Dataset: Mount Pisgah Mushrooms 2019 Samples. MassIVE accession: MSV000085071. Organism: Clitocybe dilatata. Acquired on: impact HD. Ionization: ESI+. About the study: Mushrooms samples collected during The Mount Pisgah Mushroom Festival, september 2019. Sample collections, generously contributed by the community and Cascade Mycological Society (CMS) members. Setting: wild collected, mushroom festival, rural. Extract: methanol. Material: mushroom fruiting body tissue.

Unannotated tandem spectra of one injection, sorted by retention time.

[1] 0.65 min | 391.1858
104.0539 | 100
159.0539 | 36
130.0247 | 23
113.0444 | 8
116.0439 | 8
215.1216 | 7
112.0124 | 6
114.0282 | 5
188.0464 | 4
86.0295 | 4
105.0565 | 4
160.0572 | 3
115.0603 | 3
70.0328 | 2
132.0767 | 2
86.0664 | 2
125.0810 | 2
120.0539 | 2
243.1191 | 2
72.0128 | 2
155.0218 | 2
131.0276 | 2
220.1092 | 1
214.0392 | 1
197.1105 | 1
186.0712 | 1
345.1362 | 1
143.0936 | 1
127.0621 | 1
131.0564 | 1
169.0753 | 1
347.1869 | 1
136.0527 | 1
346.1291 | 1
141.0421 | 1

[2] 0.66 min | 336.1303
114.0281 | 100
131.0564 | 68
86.0302 | 48
211.0532 | 46
72.0123 | 29
229.0656 | 22
132.0768 | 20
203.1198 | 17
120.0546 | 15
177.0813 | 12
86.0665 | 12
106.0374 | 9
160.1106 | 8
127.0611 | 8
212.0579 | 7
70.0330 | 7
130.0246 | 7
104.0537 | 6
158.0959 | 6
115.0327 | 6
113.0448 | 6
157.1107 | 5
150.0326 | 5
202.0673 | 5
157.0739 | 5
129.0772 | 5
156.0561 | 4
245.0805 | 4
247.0769 | 4
68.0175 | 4
136.0509 | 4
201.0687 | 4
292.1183 | 4
155.0591 | 4
110.0470 | 3
142.0981 | 3

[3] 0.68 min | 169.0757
108.0534 | 100
82.0346 | 83
80.0185 | 80
121.0576 | 28
96.0157 | 26
124.0137 | 25
93.9986 | 21
104.0296 | 17
93.0280 | 14
122.0084 | 9
106.0376 | 9
120.0546 | 9
68.0175 | 8
134.0349 | 7
81.0220 | 7
83.0372 | 6
109.0566 | 6
103.0265 | 5
72.0121 | 5
91.0253 | 5
151.0631 | 5
125.0811 | 4
105.0334 | 3
130.0401 | 3
126.0284 | 3
122.0587 | 3
78.0088 | 3
67.0087 | 3
108.0165 | 3
117.0323 | 2
92.0208 | 2
84.9315 | 2
107.0456 | 2
66.0020 | 2
125.0182 | 2
94.0434 | 2

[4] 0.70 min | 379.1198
147.0352 | 100
72.0123 | 17
199.0521 | 15
145.0370 | 13
250.0704 | 13
153.0428 | 12
233.0425 | 11
216.1056 | 10
99.0267 | 7
175.0326 | 7
84.0140 | 6
148.0382 | 6
130.0249 | 5
115.9896 | 5
143.9877 | 5
181.0405 | 5
142.0085 | 5
149.0320 | 4
132.0768 | 3
201.1047 | 3
170.0059 | 3
293.1369 | 3
341.1609 | 3
247.1129 | 3
257.0623 | 2
252.0601 | 2
161.0148 | 2
127.0249 | 2
116.0435 | 2
101.9725 | 2
87.9922 | 2
176.0184 | 2
198.0939 | 2
211.0527 | 2
141.0779 | 1
150.0678 | 1

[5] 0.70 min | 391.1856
104.0539 | 100
159.0541 | 28
130.0249 | 22
113.0440 | 9
112.0125 | 6
105.0566 | 5
114.0280 | 4
86.0300 | 3
197.1095 | 3
188.0464 | 3
116.0440 | 3
243.1177 | 3
70.0329 | 3
72.0122 | 3
132.0768 | 2
160.0574 | 2
391.1798 | 2
155.0219 | 2
115.0598 | 2
215.1211 | 2
86.0660 | 1
220.1107 | 1
141.0417 | 1
129.0781 | 1
143.0945 | 1

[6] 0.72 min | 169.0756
82.0345 | 100
80.0187 | 90
108.0530 | 71
121.0577 | 38
96.0159 | 29
104.0289 | 26
124.0149 | 26
94.0002 | 24
103.0273 | 17
93.0282 | 14
68.0163 | 12
109.0587 | 12
84.9287 | 11
138.0788 | 10
120.0538 | 10
106.0362 | 8
92.0284 | 7
122.0081 | 7
81.0214 | 6
83.0357 | 6
94.0414 | 5
95.0288 | 5
79.0234 | 4
78.0054 | 4
116.0350 | 4
94.0312 | 4
106.0192 | 4
122.0622 | 4
96.0361 | 3
84.0484 | 3
97.0245 | 3
107.0219 | 3
152.0438 | 3
130.0379 | 3
115.0297 | 3
111.0356 | 3

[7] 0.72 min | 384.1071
252.0576 | 100
162.0555 | 23
234.0458 | 15
192.0323 | 13
188.0370 | 13
136.0374 | 13
253.0598 | 11
206.0489 | 10
384.1058 | 3
163.0585 | 2
148.0390 | 2
217.1011 | 2
254.0621 | 2
235.0483 | 1
189.0390 | 1
193.0349 | 1
216.0346 | 1
137.0395 | 1

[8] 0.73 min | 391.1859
104.0539 | 100
159.0542 | 30
130.0248 | 25
113.0438 | 9
112.0124 | 6
188.0474 | 4
243.1163 | 4
105.0565 | 4
132.0770 | 4
86.0297 | 4
197.1087 | 4
116.0435 | 3
114.0270 | 3
70.0324 | 2
160.0580 | 2
115.0606 | 2
86.0670 | 2
355.1759 | 2
72.0120 | 1
155.0227 | 1
198.1090 | 1
129.0778 | 1
143.0936 | 1
131.0558 | 1
131.0288 | 1
102.0271 | 1
251.0526 | 1
347.1855 | 1

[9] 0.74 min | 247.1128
86.0661 | 100
141.0780 | 85
109.9961 | 43
113.0816 | 38
215.0637 | 38
132.0771 | 38
88.0098 | 32
166.0642 | 31
116.0439 | 22
156.0781 | 21
169.0534 | 20
201.1049 | 18
97.9947 | 15
72.0127 | 12
110.0451 | 12
86.0299 | 12
124.0134 | 12
104.0253 | 11
84.0143 | 10
70.0336 | 9
114.0299 | 9
100.0114 | 8
84.0508 | 8
87.0696 | 7
132.0514 | 7
120.0543 | 6
187.0866 | 6
85.0087 | 6
69.9974 | 6
155.0971 | 6
183.0928 | 6
133.0797 | 5
102.0268 | 5
142.0780 | 5
170.0618 | 5
156.0513 | 5

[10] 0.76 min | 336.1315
114.0278 | 100
131.0560 | 59
144.0421 | 52
211.0533 | 45
86.0298 | 42
72.0123 | 27
130.0253 | 24
229.0654 | 24
112.0115 | 19
127.0607 | 15
115.0297 | 12
70.0327 | 12
177.0816 | 11
201.0765 | 11
120.0545 | 10
113.0440 | 9
86.0664 | 9
132.0766 | 8
110.0430 | 8
141.0428 | 8
116.0433 | 8
145.0416 | 7
159.0541 | 7
106.0367 | 7
156.0573 | 7
212.0589 | 7
84.0503 | 6
247.0768 | 6
150.0321 | 6
157.0396 | 6
102.0286 | 5
155.0584 | 5
132.0570 | 5
166.0390 | 5
245.0751 | 5
68.0155 | 5

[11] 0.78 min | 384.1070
252.0576 | 100
162.0555 | 24
192.0321 | 16
234.0459 | 16
188.0367 | 14
136.0376 | 13
206.0489 | 12
253.0603 | 10
384.1057 | 3
163.0579 | 2
148.0378 | 2
235.0492 | 2
189.0395 | 2
193.0345 | 1
254.0629 | 1
216.0339 | 1

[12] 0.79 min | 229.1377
70.0330 | 100
84.9980 | 80
86.0667 | 43
116.0442 | 37
118.0391 | 30
143.0495 | 15
145.0526 | 15
168.0593 | 12
170.0749 | 12
120.0539 | 9
185.0872 | 9
229.1375 | 8
186.0949 | 7
84.0516 | 6
144.0777 | 6
91.0251 | 6
144.0554 | 6
173.0585 | 5
171.0696 | 5
71.0360 | 4
169.0661 | 4
69.0369 | 4
110.0438 | 3
186.0720 | 3
114.0288 | 3
158.0632 | 3
130.0415 | 3
117.0307 | 3
183.1284 | 3
131.0489 | 3
129.0765 | 2
154.0439 | 2
187.1032 | 2
129.0547 | 2
142.0411 | 2
157.0542 | 2

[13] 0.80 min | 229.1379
70.0328 | 100
116.0437 | 32
84.9979 | 31
86.0665 | 26
118.0382 | 17
143.0491 | 12
120.0549 | 9
170.0746 | 7
185.0879 | 7
145.0524 | 6
229.1383 | 6
168.0592 | 6
144.0558 | 6
186.0942 | 4
71.0363 | 4
171.0701 | 3
91.0238 | 3
158.0619 | 3
130.0398 | 3
144.0776 | 3
84.0504 | 2
69.0370 | 2
68.0185 | 2
114.0287 | 2
186.0704 | 2
169.0649 | 2
87.0701 | 2
131.0469 | 2
136.0528 | 2
183.1304 | 1
117.0317 | 1
110.0443 | 1
114.0650 | 1
173.0596 | 1
187.1044 | 1
155.0480 | 1

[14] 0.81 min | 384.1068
252.0573 | 100
162.0551 | 20
234.0461 | 16
192.0319 | 13
188.0370 | 12
136.0375 | 11
206.0489 | 10
253.0603 | 10
236.0501 | 3
384.1077 | 3
120.0537 | 2
148.0375 | 2
163.0576 | 2
190.0413 | 2
166.0651 | 2
235.0478 | 1
254.0627 | 1
189.0396 | 1
301.1051 | 1
207.0962 | 1
193.0351 | 1
216.0329 | 1

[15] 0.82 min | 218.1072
72.0126 | 100
89.0412 | 52
86.0302 | 16
70.0331 | 9
86.0668 | 6
116.0445 | 4
114.0270 | 4
110.0425 | 4
171.0663 | 4
82.0345 | 4
121.0152 | 3
132.0180 | 3
73.0176 | 3
90.0426 | 3
146.0368 | 3
132.0530 | 3
172.1151 | 3
118.0387 | 3
112.0862 | 3
84.9301 | 3
100.0488 | 3
88.0842 | 2
174.0338 | 2
158.0466 | 2
115.0257 | 2
119.0343 | 2
72.0489 | 2
198.0583 | 2
112.0555 | 2
176.0888 | 2
185.0609 | 2
117.0316 | 2
158.0867 | 2
91.0249 | 2
131.0570 | 2
147.0570 | 2

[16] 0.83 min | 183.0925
120.0545 | 100
70.0327 | 73
121.0585 | 14
118.0384 | 13
116.0437 | 7
119.0237 | 6
91.0248 | 5
103.0254 | 5
136.0527 | 5
93.0401 | 5
68.0170 | 4
80.0191 | 3
123.0181 | 3
95.0199 | 2
105.0163 | 2
105.0311 | 2
119.0448 | 2
110.0308 | 2
77.0072 | 2
71.0362 | 2
164.1029 | 2
94.0356 | 2
98.0320 | 2
183.0941 | 2
97.9388 | 2
104.0221 | 2
147.0663 | 2
92.0232 | 2
108.0556 | 1
72.0138 | 1
139.0964 | 1
181.1112 | 1
97.0343 | 1
165.0444 | 1
148.0540 | 1
135.0694 | 1

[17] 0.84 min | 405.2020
104.0539 | 100
173.0710 | 59
127.0612 | 28
130.0250 | 20
84.0503 | 7
229.1366 | 6
129.0771 | 6
116.0443 | 6
188.0468 | 6
112.0130 | 5
86.0306 | 5
174.0738 | 5
70.0329 | 5
105.0563 | 4
128.0450 | 4
86.0661 | 4
136.0493 | 4
144.0525 | 3
120.0540 | 3
183.0922 | 3
273.1415 | 3
128.0640 | 3
159.0891 | 2
360.1446 | 2
114.0282 | 2
110.0420 | 2
72.0127 | 2
111.0274 | 2
143.0932 | 2
201.0752 | 2
230.1434 | 2
159.0672 | 2
157.0744 | 2
102.0271 | 2
182.0623 | 2
170.0365 | 2

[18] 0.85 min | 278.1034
132.0228 | 100
132.0520 | 79
72.0122 | 48
120.0546 | 19
130.0247 | 18
84.0142 | 18
136.0515 | 18
175.0643 | 17
200.0509 | 16
104.0534 | 16
91.0248 | 14
110.0443 | 14
86.0655 | 13
84.0506 | 10
116.0439 | 8
112.0122 | 8
133.0242 | 8
182.0406 | 8
127.0611 | 7
172.0546 | 7
149.0511 | 6
129.0764 | 5
114.0289 | 5
70.0325 | 5
113.0443 | 4
156.0486 | 4
103.0266 | 4
146.0921 | 4
215.0692 | 4
102.0258 | 4
119.0243 | 4
201.0757 | 4
86.0295 | 4
157.0449 | 4
189.0481 | 4
107.0225 | 4

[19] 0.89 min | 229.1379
116.0440 | 100
86.0665 | 61
70.0328 | 60
120.0547 | 47
158.0620 | 6
72.0482 | 6
121.0579 | 6
69.0373 | 5
117.0462 | 4
72.0117 | 4
71.0370 | 4
87.0691 | 4
110.0419 | 4
118.0388 | 3
187.1026 | 3
103.0269 | 2
148.0550 | 2
164.0478 | 2
185.0871 | 2
172.0780 | 2
84.0505 | 2
229.1373 | 2
68.0151 | 2
171.0826 | 2
170.0733 | 2
186.0933 | 1
125.0081 | 1
132.0781 | 1
114.0280 | 1
143.0508 | 1
105.0290 | 1
183.0729 | 1
91.0237 | 1
84.9963 | 1
186.0690 | 1
93.0425 | 1

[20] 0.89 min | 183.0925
120.0543 | 100
70.0327 | 41
118.0394 | 16
91.0243 | 7
80.0188 | 7
116.0418 | 7
119.0236 | 6
103.0275 | 5
136.0532 | 5
143.0460 | 5
105.0173 | 4
72.0126 | 4
121.0576 | 4
115.0267 | 4
95.0213 | 4
110.0373 | 4
123.0196 | 3
94.0355 | 3
68.0160 | 3
119.0456 | 3
96.0144 | 3
148.0522 | 3
119.9580 | 3
93.0430 | 3
117.0361 | 3
132.0574 | 3
109.0464 | 2
181.0742 | 2

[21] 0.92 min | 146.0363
91.0247 | 100
117.0308 | 90
118.0382 | 72
144.0562 | 45
143.0488 | 42
115.0272 | 28
90.0160 | 11
116.0304 | 10
92.0281 | 9
119.0412 | 8
89.0092 | 6
142.0415 | 6
127.0293 | 5
128.0298 | 4
65.0052 | 4
129.0306 | 3
103.0277 | 2
146.0355 | 2
77.0081 | 2
104.0262 | 1
126.0218 | 1

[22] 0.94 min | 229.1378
116.0441 | 100
86.0662 | 53
70.0328 | 32
120.0544 | 6
117.0473 | 6
69.0376 | 4
72.0119 | 4
158.0613 | 2
87.0707 | 2
110.0450 | 2
118.0433 | 1
84.0513 | 1
212.1011 | 1
84.9990 | 1
71.0371 | 1
168.0598 | 1
172.0784 | 1

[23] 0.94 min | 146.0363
91.0247 | 100
118.0386 | 75
117.0311 | 70
144.0563 | 42
143.0486 | 42
115.0272 | 25
116.0312 | 12
92.0277 | 8
90.0171 | 6
89.0085 | 6
128.0289 | 5
142.0405 | 5
127.0283 | 4
65.0055 | 4
119.0416 | 4
146.0380 | 4
129.0309 | 3
103.0258 | 2
105.0182 | 2
130.0330 | 1
102.0179 | 1
84.0145 | 1
126.0201 | 1

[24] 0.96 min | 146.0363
91.0245 | 100
117.0309 | 92
118.0386 | 75
143.0486 | 44
144.0563 | 44
115.0270 | 22
116.0299 | 13
90.0162 | 10
92.0277 | 9
142.0414 | 7
119.0420 | 7
128.0257 | 5
89.0087 | 4
127.0281 | 4
146.0378 | 4
103.0268 | 4
65.0062 | 3
105.0183 | 2
129.0331 | 1
77.0075 | 1
126.0223 | 1
95.0197 | 1

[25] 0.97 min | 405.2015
188.0506 | 100
104.0538 | 35
146.0364 | 29
173.0707 | 20
205.0786 | 14
127.0604 | 13
130.0249 | 12
159.0697 | 8
144.0570 | 7
116.0445 | 3
170.0369 | 3
189.0537 | 3
132.0557 | 3
86.0301 | 3
84.0500 | 2
229.1375 | 2
277.0672 | 2
118.0399 | 2
72.0130 | 2
129.0770 | 2
136.0521 | 2
112.0134 | 2
360.1404 | 2
110.0440 | 2
174.0729 | 2
86.0670 | 2
114.0276 | 2
128.0659 | 2
143.0480 | 1
105.0557 | 1
142.0417 | 1
171.0558 | 1
187.0861 | 1
128.0448 | 1
185.0769 | 1
155.0584 | 1

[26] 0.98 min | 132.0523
72.0120 | 100
117.0311 | 58
130.0397 | 39
115.0274 | 21
90.0163 | 9
103.0263 | 9
73.0147 | 6
118.0338 | 6
93.0269 | 4
105.0419 | 4
104.0293 | 4
91.0259 | 4
112.0100 | 3
105.0168 | 3
77.0066 | 3
89.0075 | 3
116.0329 | 2
70.0335 | 2
128.0222 | 2

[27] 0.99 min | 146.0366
91.0246 | 100
117.0307 | 81
118.0385 | 66
144.0564 | 54
143.0487 | 43
115.0275 | 38
116.0313 | 15
92.0290 | 10
127.0291 | 9
119.0422 | 9
128.0242 | 8
89.0087 | 8
90.0166 | 6
84.0136 | 5
142.0389 | 4
65.0058 | 3
103.0253 | 3
146.0402 | 2
129.0195 | 2
77.0091 | 2
104.0283 | 2

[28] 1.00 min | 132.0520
72.0123 | 100
117.0307 | 36
130.0397 | 22
115.0277 | 10
105.0408 | 7
90.0175 | 7
89.0089 | 6
73.0156 | 5
103.0245 | 4
86.0656 | 4
91.0248 | 3
105.0173 | 3
93.0266 | 3
74.9923 | 2
116.0318 | 2
119.0272 | 2
112.0122 | 2

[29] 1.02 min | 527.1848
365.1252 | 100
230.0648 | 97
347.1139 | 72
274.0925 | 70
229.0798 | 62
247.0918 | 59
188.0504 | 57
256.0823 | 57
330.0884 | 53
292.1068 | 46
228.0490 | 43
156.0585 | 42
348.1006 | 39
144.0566 | 29
184.0555 | 24
214.0681 | 24
329.1026 | 23
527.1858 | 22
270.0872 | 21
130.0392 | 20
454.1634 | 20
275.0971 | 20
170.0383 | 20
104.0539 | 18
366.1284 | 18
84.9984 | 15
215.0640 | 15
231.0702 | 15
168.0581 | 14
202.0669 | 14
210.0730 | 13
86.0665 | 12
238.0695 | 12
172.0544 | 12
145.0269 | 11
197.0663 | 11

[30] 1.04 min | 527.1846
230.0643 | 100
365.1255 | 84
274.0936 | 78
256.0806 | 61
228.0489 | 55
247.0916 | 54
347.1132 | 52
330.0865 | 46
229.0809 | 44
188.0507 | 41
348.1020 | 39
156.0576 | 39
292.1046 | 35
144.0572 | 29
329.1024 | 27
454.1635 | 23
214.0672 | 23
184.0553 | 21
527.1842 | 20
366.1277 | 20
130.0399 | 20
270.0876 | 19
202.0673 | 17
170.0389 | 15
238.0710 | 14
145.0252 | 14
275.0977 | 14
168.0591 | 13
84.9982 | 13
197.0639 | 13
248.0958 | 13
127.0144 | 12
257.0855 | 12
160.0527 | 12
231.0701 | 11
215.0686 | 11

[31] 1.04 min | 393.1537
230.1217 | 100
157.0379 | 83
130.0242 | 44
307.1521 | 26
355.1767 | 21
72.0121 | 20
212.1104 | 19
164.0844 | 14
116.0444 | 13
231.1261 | 12
159.0694 | 11
246.0914 | 11
114.0278 | 11
129.0401 | 10
112.0126 | 10
188.0503 | 9
86.0299 | 8
242.0866 | 8
102.0260 | 8
245.0744 | 7
127.0607 | 7
248.1351 | 7
229.1372 | 7
136.0535 | 6
309.1674 | 6
158.0400 | 6
132.0559 | 6
194.0988 | 6
308.1527 | 5
170.0381 | 5
184.0771 | 5
356.1800 | 5
148.0366 | 5
251.0864 | 4
373.1878 | 4
86.0668 | 4

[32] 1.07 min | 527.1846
230.0647 | 100
274.0932 | 86
365.1254 | 83
247.0918 | 72
256.0819 | 69
347.1129 | 51
348.0992 | 51
188.0502 | 48
228.0474 | 47
156.0579 | 47
229.0801 | 43
330.0881 | 39
292.1047 | 36
144.0567 | 35
527.1840 | 30
184.0558 | 27
329.1010 | 25
160.0529 | 24
366.1270 | 20
454.1658 | 20
214.0675 | 19
116.0439 | 19
202.0680 | 18
275.0984 | 18
231.0675 | 17
84.9979 | 17
238.0707 | 16
130.0386 | 16
270.0880 | 16
170.0389 | 16
145.0254 | 16
136.0504 | 14
186.0710 | 13
245.0759 | 13
127.0126 | 12
96.9998 | 12

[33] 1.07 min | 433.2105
201.0794 | 100
116.0438 | 23
86.0662 | 13
229.1374 | 12
202.0816 | 10
159.0692 | 7
286.1635 | 7
301.1481 | 6
183.1290 | 6
171.0905 | 6
199.0871 | 5
70.0327 | 5
170.0366 | 4
388.1471 | 3
157.0755 | 3
173.0735 | 3
129.0780 | 3
344.1626 | 3
110.0435 | 2
114.0279 | 2
211.1269 | 2
185.0726 | 2
112.0588 | 2
268.0756 | 2
141.9924 | 2
130.0732 | 2
130.0252 | 2
74.0286 | 2
144.0538 | 2
302.0549 | 2
183.9939 | 2
188.0530 | 2
230.1412 | 2
203.0484 | 2
113.0421 | 1
259.0997 | 1

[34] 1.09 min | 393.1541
230.1216 | 100
157.0383 | 99
130.0250 | 50
307.1526 | 32
72.0128 | 27
355.1760 | 23
246.0910 | 19
245.0767 | 18
159.0692 | 18
129.0408 | 17
212.1107 | 17
164.0847 | 16
114.0284 | 15
112.0125 | 13
116.0444 | 11
231.1245 | 11
86.0293 | 9
144.0571 | 9
148.0363 | 9
86.0665 | 7
158.0422 | 7
229.1365 | 7
194.0982 | 6
102.0270 | 6
373.1896 | 6
242.0873 | 6
262.1032 | 6
308.1583 | 6
150.0530 | 6
170.0373 | 6
356.1805 | 5
136.0513 | 5
337.1657 | 4
90.0250 | 4
132.0549 | 4
213.1164 | 4

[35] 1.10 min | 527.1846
230.0636 | 100
274.0935 | 97
365.1249 | 91
247.0912 | 81
228.0478 | 79
347.1144 | 73
156.0569 | 62
256.0817 | 58
330.0853 | 55
292.1053 | 52
144.0559 | 51
229.0811 | 44
348.1000 | 42
527.1860 | 38
116.0437 | 36
184.0560 | 35
136.0380 | 31
188.0504 | 31
454.1644 | 31
366.1272 | 29
329.1024 | 29
202.0689 | 24
168.0595 | 22
130.0386 | 22
127.0141 | 21
293.1061 | 21
227.0870 | 20
229.1378 | 20
145.0271 | 20
172.0546 | 18
215.0655 | 18
257.0876 | 18
238.0702 | 18
298.0871 | 17
86.0657 | 17
231.0691 | 17

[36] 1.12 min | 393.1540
157.0383 | 100
230.1216 | 85
130.0247 | 43
72.0126 | 22
307.1522 | 22
355.1757 | 16
159.0688 | 15
129.0404 | 15
245.0769 | 14
246.0909 | 14
112.0120 | 14
212.1103 | 12
164.0846 | 11
114.0285 | 10
116.0443 | 10
86.0301 | 9
231.1264 | 8
150.0529 | 7
242.0870 | 7
158.0410 | 6
102.0275 | 6
86.0665 | 5
373.1920 | 5
148.0358 | 5
90.0247 | 5
128.0819 | 5
229.1381 | 5
144.0555 | 4
248.1331 | 4
136.0513 | 4
309.1672 | 4
132.0535 | 4
308.1548 | 3
261.1300 | 3
131.0299 | 3
356.1813 | 3

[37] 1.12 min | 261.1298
159.0692 | 100
144.0573 | 84
132.0559 | 77
170.0394 | 45
84.0140 | 43
86.0660 | 36
130.0391 | 32
142.0393 | 21
203.0631 | 16
198.0932 | 13
160.0716 | 11
115.0270 | 10
117.0320 | 9
160.0552 | 9
133.0593 | 8
244.1024 | 7
145.0584 | 7
143.0480 | 7
169.0613 | 6
245.0781 | 5
72.0130 | 5
114.0272 | 4
170.0947 | 4
171.0445 | 4
202.1418 | 4
102.0252 | 3
157.0516 | 3
120.0534 | 3
118.0388 | 3
152.0827 | 3
85.0172 | 3
215.0680 | 3
140.0267 | 3
158.9992 | 3
84.0497 | 2
86.0289 | 2

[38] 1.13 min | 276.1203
159.0693 | 100
132.0557 | 58
144.0569 | 45
130.0398 | 30
170.0397 | 25
157.0528 | 17
142.0422 | 14
120.0545 | 11
243.0949 | 10
160.0726 | 8
259.0927 | 8
133.0592 | 7
115.0262 | 6
72.0122 | 6
117.0337 | 6
145.0620 | 6
158.0609 | 5
148.0523 | 5
114.0279 | 5
84.0142 | 4
129.0753 | 4
131.0441 | 4
70.0338 | 4
215.1010 | 4
171.0414 | 4
180.0595 | 3
143.0466 | 3
84.0495 | 3
185.0905 | 3
171.0721 | 3
116.0442 | 3
175.0931 | 3
189.0392 | 3
88.0097 | 2
197.0854 | 2
187.1001 | 2

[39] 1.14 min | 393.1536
157.0382 | 100
230.1222 | 82
130.0244 | 51
307.1534 | 29
72.0122 | 20
355.1758 | 19
246.0918 | 16
129.0405 | 15
164.0854 | 14
112.0128 | 13
86.0304 | 13
212.1105 | 12
114.0284 | 12
116.0440 | 9
150.0543 | 8
148.0369 | 8
159.0692 | 8
102.0267 | 8
231.1256 | 8
245.0762 | 7
158.0405 | 6
229.1386 | 6
86.0659 | 5
132.0764 | 5
242.0870 | 5
373.1877 | 5
144.0574 | 4
90.0242 | 4
356.1796 | 4
136.0514 | 4
308.1575 | 4
120.0551 | 4
84.0145 | 3
213.1141 | 3
101.0422 | 3
70.0324 | 3

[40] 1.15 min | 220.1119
72.0129 | 100
89.0410 | 39
86.0293 | 19
132.0526 | 19
130.0390 | 12
110.0430 | 11
120.0553 | 10
157.0372 | 8
146.0370 | 7
175.0640 | 7
73.0146 | 7
160.0546 | 7
138.0308 | 6
148.9879 | 6
105.0425 | 6
134.0716 | 6
170.0508 | 5
163.1041 | 5
220.1159 | 5
192.0798 | 5
142.0387 | 5
